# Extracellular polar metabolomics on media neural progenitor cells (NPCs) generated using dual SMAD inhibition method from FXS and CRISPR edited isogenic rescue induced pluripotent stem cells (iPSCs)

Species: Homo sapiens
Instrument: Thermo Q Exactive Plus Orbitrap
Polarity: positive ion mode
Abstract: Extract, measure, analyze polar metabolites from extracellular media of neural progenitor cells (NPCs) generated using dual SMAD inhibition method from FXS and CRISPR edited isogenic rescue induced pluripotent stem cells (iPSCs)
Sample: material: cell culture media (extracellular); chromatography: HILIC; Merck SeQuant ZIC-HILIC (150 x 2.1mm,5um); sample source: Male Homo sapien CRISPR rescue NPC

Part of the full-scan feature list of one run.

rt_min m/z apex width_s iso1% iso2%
6.67 161.128 8.9e4 83 - -
6.67 257.148 8.8e4 23 - -
6.67 213.159 8.0e4 101 - -
6.70 140.068 3.8e5 20 - -
6.70 327.158 2.5e5 13 - -
6.70 98.060 2.2e5 23 - -
6.70 206.102 1.6e5 21 - -
6.70 175.119 1.3e5 41 - -
6.70 368.166 1.2e5 7 - -
6.70 142.086 1.2e5 74 - -
6.70 173.092 1.2e5 50 - -
6.72 283.132 3.3e5 14 - -
6.72 255.155 2.9e5 27 - -
6.72 88.112 2.7e5 74 - -
6.72 198.112 2.5e5 23 - -
6.72 344.133 2.4e5 20 - -
6.72 129.139 1.5e5 37 - -
6.72 224.091 1.2e5 16 - -
6.72 157.045 1.1e5 36 - -
6.72 450.154 1.1e5 11 - -
6.72 174.102 9.0e4 20 - -
6.72 163.144 9.0e4 37 - -
6.72 207.017 5.5e4 13 - -
6.74 191.186 2.2e5 46 - -
6.74 225.144 2.1e5 36 - -
6.74 216.084 1.4e5 13 - -
6.74 366.115 1.3e5 14 - -
6.74 142.105 1.3e5 63 - -
6.74 124.039 9.8e4 41 - -
6.74 158.092 9.4e4 13 - -
6.77 252.048 2.7e5 41 - -
6.77 142.097 2.6e5 93 - -
6.77 251.054 2.5e5 41 - -
6.77 280.186 1.7e5 19 - -
6.77 251.096 9.1e4 17 - -
6.77 326.123 9.0e4 9 - -
6.77 206.081 8.8e4 13 - -
6.77 244.097 7.3e4 16 - -
6.79 190.122 1.2e5 11 - -
6.79 178.086 1.1e5 29 - -
